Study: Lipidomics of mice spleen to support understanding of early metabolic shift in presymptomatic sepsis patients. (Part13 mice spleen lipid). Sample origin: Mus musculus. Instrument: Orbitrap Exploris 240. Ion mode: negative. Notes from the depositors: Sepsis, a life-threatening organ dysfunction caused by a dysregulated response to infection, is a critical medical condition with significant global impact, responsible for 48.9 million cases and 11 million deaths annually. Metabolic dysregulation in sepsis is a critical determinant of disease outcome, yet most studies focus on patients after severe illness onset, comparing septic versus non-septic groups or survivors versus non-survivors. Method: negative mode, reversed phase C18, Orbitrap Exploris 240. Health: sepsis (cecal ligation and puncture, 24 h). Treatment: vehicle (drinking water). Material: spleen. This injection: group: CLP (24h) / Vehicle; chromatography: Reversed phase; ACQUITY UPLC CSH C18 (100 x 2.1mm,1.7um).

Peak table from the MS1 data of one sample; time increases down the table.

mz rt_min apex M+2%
843.147 3.76 2.2e5 -
357.014 3.77 1.2e6 -
746.167 3.77 1.0e6 56
445.084 3.77 5.9e5 -
879.077 3.77 3.0e5 -
846.011 3.79 7.9e5 -
565.109 3.79 3.8e5 -
670.121 3.80 1.1e6 27
844.013 3.80 6.1e5 -
443.247 3.80 5.9e5 -
868.049 3.80 4.9e5 -
1348.244 3.80 3.6e5 -
645.130 3.81 9.0e5 57
754.075 3.81 6.2e5 44
831.045 3.81 4.2e5 -
648.128 3.81 3.5e5 -
849.008 3.81 3.3e5 -
1347.243 3.81 2.5e5 -
744.047 3.82 1.2e6 73
734.018 3.82 5.2e5 86
833.041 3.82 3.7e5 -
559.217 3.82 2.9e5 -
806.043 3.82 2.7e5 -
715.126 3.82 2.5e5 -
738.014 3.82 2.1e5 -
815.154 3.82 1.7e5 -
1350.241 3.82 1.5e5 -
568.112 3.84 2.1e5 -
578.141 3.84 1.9e5 51
570.109 3.84 1.5e5 -
784.068 3.88 1.3e6 48
341.049 3.88 2.4e5 -
721.125 3.89 6.2e5 -
723.124 3.89 5.9e5 -
722.126 3.89 4.7e5 -
748.146 3.89 4.6e5 54
505.051 3.90 2.1e5 43
804.014 3.90 1.7e5 74
641.107 3.90 1.6e5 43
685.151 3.90 1.5e5 -
686.152 3.90 1.4e5 29
705.097 3.92 1.9e5 60
299.002 3.93 2.6e5 -
373.045 3.93 1.6e5 -
220.814 3.93 1.4e5 -
492.109 3.93 1.4e5 80
841.502 3.94 1.1e6 15
210.950 3.94 6.3e5 -
205.840 3.94 3.7e5 -
207.837 3.94 3.4e5 -
221.025 3.94 3.2e5 -
215.868 3.94 2.4e5 -
502.138 3.94 1.8e5 55
346.018 3.94 1.5e5 -
256.955 3.95 5.3e5 -
493.242 3.95 3.4e5 -
217.866 3.95 1.6e5 -
783.113 3.96 4.5e5 41
831.094 3.96 4.3e5 42
850.018 3.96 1.7e5 77
261.892 3.96 1.6e5 -
839.990 3.96 1.5e5 110
736.016 3.98 1.5e5 -
867.517 4.02 3.0e5 -
671.099 4.03 1.1e6 49
519.103 4.03 7.2e5 22
297.047 4.03 6.4e5 -
745.138 4.03 2.8e5 32
373.045 4.03 1.6e5 -
505.051 4.04 1.3e6 28
202.079 4.04 1.2e6 -
444.106 4.04 1.1e6 88
667.141 4.04 9.3e5 31
849.110 4.04 5.3e5 68
821.116 4.04 4.3e5 53
383.189 4.04 4.2e5 -
454.134 4.04 3.9e5 75
448.099 4.04 3.3e5 -
412.192 4.04 3.3e5 -
744.136 4.04 3.1e5 -
445.085 4.04 3.1e5 -
402.163 4.04 3.0e5 31
743.139 4.04 3.0e5 -
447.064 4.04 2.8e5 -
203.087 4.04 2.4e5 -
421.226 4.04 2.1e5 -
249.978 4.04 2.0e5 -
219.892 4.04 1.7e5 -
504.116 4.04 1.6e5 -
229.921 4.04 1.5e5 -
685.151 4.05 9.7e5 47
495.221 4.05 2.3e5 -
711.147 4.05 2.3e5 60
221.889 4.05 1.9e5 -
445.239 4.05 1.6e5 -
748.147 4.06 1.1e6 46
784.069 4.07 8.3e5 54
774.039 4.07 7.4e5 79
755.114 4.07 7.3e5 55
725.121 4.07 7.0e5 -
235.926 4.07 2.5e5 -
731.156 4.08 4.1e5 -
732.155 4.08 3.2e5 51
947.182 4.08 1.6e5 80
645.131 4.09 2.7e5 68
903.152 4.09 1.9e5 64
922.078 4.10 2.1e5 102
808.035 4.11 9.3e5 109
521.082 4.11 5.1e5 32
546.174 4.11 4.6e5 86
510.197 4.11 4.1e5 61
604.461 4.11 1.9e5 -
828.094 4.13 1.2e6 51
431.032 4.13 7.2e5 23
593.122 4.13 3.6e5 -
461.116 4.13 3.5e5 -
803.142 4.13 3.0e5 -
868.048 4.13 1.5e5 82
669.118 4.14 1.9e5 -
723.147 4.14 1.7e5 -
745.117 4.15 8.9e5 57
859.110 4.15 3.7e5 57
655.068 4.15 2.8e5 53
781.093 4.15 2.5e5 67
785.092 4.15 1.6e5 -
768.109 4.16 5.8e5 43
667.194 4.16 2.3e5 37
815.080 4.16 1.9e5 64
844.035 4.16 1.9e5 -
798.033 4.16 1.7e5 -
772.135 4.16 1.7e5 74
771.058 4.16 1.4e5 79
752.047 4.17 8.9e5 15
519.103 4.17 5.7e5 -
740.021 4.17 5.4e5 50
738.022 4.17 4.4e5 -
711.161 4.17 4.0e5 50
727.121 4.17 3.2e5 15
800.034 4.17 1.8e5 41
521.103 4.17 1.8e5 -
753.208 4.17 1.7e5 32
756.080 4.17 1.6e5 -
834.004 4.17 1.6e5 80
744.048 4.18 5.2e5 73
803.103 4.19 5.1e5 -
804.105 4.19 4.2e5 -
805.105 4.19 3.7e5 21
734.018 4.20 2.9e5 106
843.517 4.24 1.8e5 -
595.100 4.27 1.6e5 -
261.892 4.28 1.8e5 -
861.489 4.29 1.5e5 -
844.035 4.30 2.7e5 59
834.006 4.31 4.6e5 84
815.081 4.31 4.1e5 59
859.111 4.31 2.7e5 51
781.094 4.31 1.4e5 79
785.088 4.32 1.5e5 45
867.517 4.33 3.4e5 24
877.140 4.35 5.2e5 -
854.497 4.35 4.2e5 17
843.518 4.35 2.0e5 -
910.109 4.35 1.7e5 -
924.038 4.36 1.2e6 90
789.144 4.36 6.7e5 -
965.992 4.36 1.8e5 52
780.116 4.36 1.7e5 -
912.014 4.36 1.6e5 -
461.116 4.37 3.3e5 -
819.517 4.37 3.3e5 20
849.111 4.37 3.2e5 62
731.066 4.37 2.9e5 56
934.066 4.37 2.6e5 66
965.081 4.37 1.8e5 54
905.978 4.39 8.3e5 60
909.111 4.39 4.0e5 -
879.115 4.39 2.9e5 -
938.090 4.39 2.8e5 97
869.009 4.39 2.6e5 109
931.062 4.39 1.6e5 -
830.094 4.39 1.6e5 -
903.980 4.40 5.1e5 -
976.024 4.40 2.0e5 -
781.114 4.40 1.9e5 -
963.992 4.40 1.7e5 -
919.165 4.40 1.6e5 -
791.143 4.41 3.9e5 -
908.975 4.41 2.9e5 25
779.115 4.41 2.4e5 -
855.033 4.41 2.3e5 -
653.089 4.41 1.9e5 -
860.065 4.42 8.8e5 59
797.126 4.42 7.2e5 -
888.012 4.42 4.3e5 41
824.145 4.42 4.2e5 -
886.014 4.42 3.2e5 -
930.061 4.42 2.3e5 -
719.104 4.42 1.8e5 -
655.086 4.42 1.5e5 -
875.142 4.43 1.2e6 58
203.087 4.43 4.3e5 -
825.146 4.43 4.0e5 30
717.104 4.43 2.7e5 -
297.047 4.43 2.5e5 -
718.105 4.43 2.3e5 -
203.074 4.43 2.1e5 -
371.066 4.43 1.6e5 -
654.090 4.43 1.5e5 -
878.135 4.44 3.4e5 -
521.083 4.44 2.6e5 -
741.013 4.44 2.1e5 -
837.489 4.44 1.7e5 -
567.088 4.44 1.6e5 39
639.128 4.45 1.1e6 40
1187.250 4.45 9.8e5 104
753.964 4.45 9.1e5 -
1098.202 4.45 9.0e5 70
593.122 4.45 8.8e5 35
1097.201 4.45 8.0e5 -
824.004 4.45 7.2e5 77
815.972 4.45 5.8e5 51
813.974 4.45 5.0e5 -
769.148 4.45 4.7e5 49
683.135 4.45 4.4e5 -
737.012 4.45 3.8e5 91
722.049 4.45 3.6e5 -
1026.162 4.45 3.4e5 52
684.136 4.45 3.2e5 -
1025.161 4.45 3.1e5 -
834.034 4.45 2.8e5 57
1115.211 4.45 2.7e5 82
731.023 4.45 2.5e5 -
736.014 4.45 2.5e5 -
718.995 4.45 2.5e5 109
733.015 4.45 2.2e5 92
729.025 4.45 2.2e5 -
739.052 4.45 1.7e5 -
746.025 4.45 1.6e5 -
565.090 4.45 1.5e5 -
522.083 4.45 1.5e5 -
784.050 4.46 1.3e6 39
755.961 4.46 1.2e6 60
788.075 4.46 8.7e5 67
780.046 4.46 4.6e5 45
953.122 4.46 4.5e5 -
798.100 4.46 3.6e5 37
805.076 4.46 3.5e5 73
761.996 4.46 3.2e5 -
723.051 4.46 2.8e5 41
778.050 4.46 2.4e5 -
772.025 4.46 2.3e5 -
1333.172 4.46 2.0e5 56
954.123 4.47 4.8e5 62
786.998 4.47 2.5e5 -
905.518 4.47 2.1e5 -
771.108 4.47 1.7e5 -
695.130 4.49 6.1e5 36
706.024 4.49 2.8e5 33
704.026 4.49 2.5e5 -
714.054 4.49 2.1e5 79
564.344 4.51 1.3e6 10
346.177 4.51 2.9e5 -
789.144 4.57 3.0e5 61
843.517 4.57 2.4e5 15
519.103 4.61 2.6e5 35
725.121 4.62 3.1e5 40
830.497 4.62 2.8e5 19
341.049 4.62 2.3e5 -
829.134 4.63 5.6e5 56
744.047 4.63 2.4e5 80
257.819 4.63 1.5e5 -
848.058 4.64 6.5e5 82
219.845 4.64 5.8e5 -
579.070 4.64 2.7e5 -
858.087 4.65 5.9e5 57
669.120 4.65 3.0e5 37
221.842 4.66 3.8e5 -
255.822 4.66 1.7e5 -
869.533 4.68 4.2e5 18
881.518 4.69 3.7e5 -
695.130 4.71 2.3e5 -
924.025 4.72 1.6e5 -
943.069 4.73 3.3e5 -
790.144 4.73 3.0e5 -
945.068 4.73 2.7e5 -
745.137 4.73 2.0e5 -
846.163 4.73 1.7e5 -
847.162 4.74 3.2e5 -
857.115 4.75 5.4e5 -
900.080 4.75 4.5e5 -
440.889 4.75 4.1e5 -
502.859 4.75 2.5e5 -
203.074 4.76 8.8e5 -
871.183 4.76 5.7e5 -
731.067 4.76 5.5e5 -
243.054 4.76 5.4e5 -
923.142 4.76 5.1e5 -
847.086 4.76 3.9e5 -
931.074 4.76 3.5e5 -
899.079 4.76 3.2e5 -
917.077 4.76 3.0e5 -
581.140 4.77 7.6e5 -
837.174 4.77 7.1e5 80
805.293 4.77 6.4e5 -
783.188 4.77 4.7e5 -
901.079 4.77 4.7e5 -
905.063 4.77 4.4e5 -
942.148 4.77 4.4e5 -
784.188 4.77 3.9e5 -
929.074 4.77 3.5e5 -
941.147 4.77 3.5e5 -
227.496 4.77 2.2e5 -
828.196 4.78 9.0e5 -
886.115 4.78 5.3e5 74
201.071 4.78 5.3e5 -
858.115 4.78 5.2e5 -
916.191 4.78 4.9e5 -
915.191 4.78 4.7e5 -
889.050 4.78 3.9e5 -
507.121 4.78 3.7e5 -
864.193 4.78 3.2e5 -
200.802 4.78 3.1e5 -
909.063 4.78 2.6e5 -
916.083 4.78 2.2e5 -
907.060 4.79 4.7e5 -
925.141 4.79 4.7e5 -
924.143 4.79 4.6e5 -
806.497 4.79 2.7e5 -
872.184 4.80 4.3e5 -
849.085 4.80 3.1e5 -
848.087 4.80 2.9e5 -
845.164 4.81 2.8e5 88
952.095 4.81 2.8e5 -
942.068 4.82 6.0e5 71
908.060 4.82 2.4e5 -
889.172 4.82 1.5e5 -
918.032 4.83 5.4e5 -
906.062 4.83 2.9e5 -
880.060 4.83 2.2e5 -
918.167 4.83 1.7e5 -
920.029 4.85 7.7e5 80
893.152 4.85 2.5e5 62
857.518 4.85 1.6e5 -
891.091 4.86 1.8e5 -
819.517 4.87 1.4e6 15
695.130 4.87 3.3e5 36
706.023 4.88 1.7e5 -
704.026 4.88 1.5e5 -
869.010 4.92 4.6e5 109
937.014 4.92 2.3e5 -
963.991 4.92 1.9e5 -
949.119 4.92 1.7e5 -
912.015 4.92 1.6e5 -
779.116 4.93 1.3e6 77
857.131 4.93 1.2e6 48
806.135 4.93 7.1e5 49
699.094 4.93 5.5e5 41
934.067 4.93 5.1e5 59
965.990 4.93 3.2e5 49
653.088 4.93 3.1e5 -
932.060 4.93 2.2e5 -
581.049 4.93 1.8e5 -
948.118 4.93 1.8e5 -
815.141 4.93 1.7e5 -
905.979 4.94 1.0e6 84
877.113 4.94 7.3e5 89
903.980 4.94 7.3e5 -
938.089 4.94 4.2e5 106
974.019 4.94 3.0e5 77
930.064 4.94 2.7e5 -
919.165 4.94 2.6e5 66
879.039 4.94 2.4e5 75
717.104 4.94 2.3e5 -
889.029 4.94 2.2e5 98
964.991 4.94 1.9e5 -
955.095 4.94 1.8e5 -
973.100 4.94 1.5e5 -
727.109 4.94 1.4e5 -
845.533 4.95 7.1e5 15
799.140 4.95 3.2e5 57
787.147 4.95 2.4e5 -
939.013 4.95 2.0e5 -
818.066 4.95 2.0e5 96
294.885 4.95 1.5e5 -
808.036 4.98 1.5e5 -
920.032 5.00 2.0e5 -
888.052 5.01 2.4e5 -
848.057 5.04 2.0e5 87
922.559 5.04 1.9e5 -
829.135 5.05 1.7e5 67
858.087 5.05 1.6e5 62
893.155 5.09 1.6e5 71
929.968 5.11 1.4e5 56
953.121 5.12 4.6e5 75
803.104 5.12 3.5e5 -
804.106 5.12 3.0e5 -
805.105 5.12 2.7e5 20
849.111 5.12 2.6e5 64
818.158 5.12 2.1e5 36
917.098 5.12 1.9e5 -
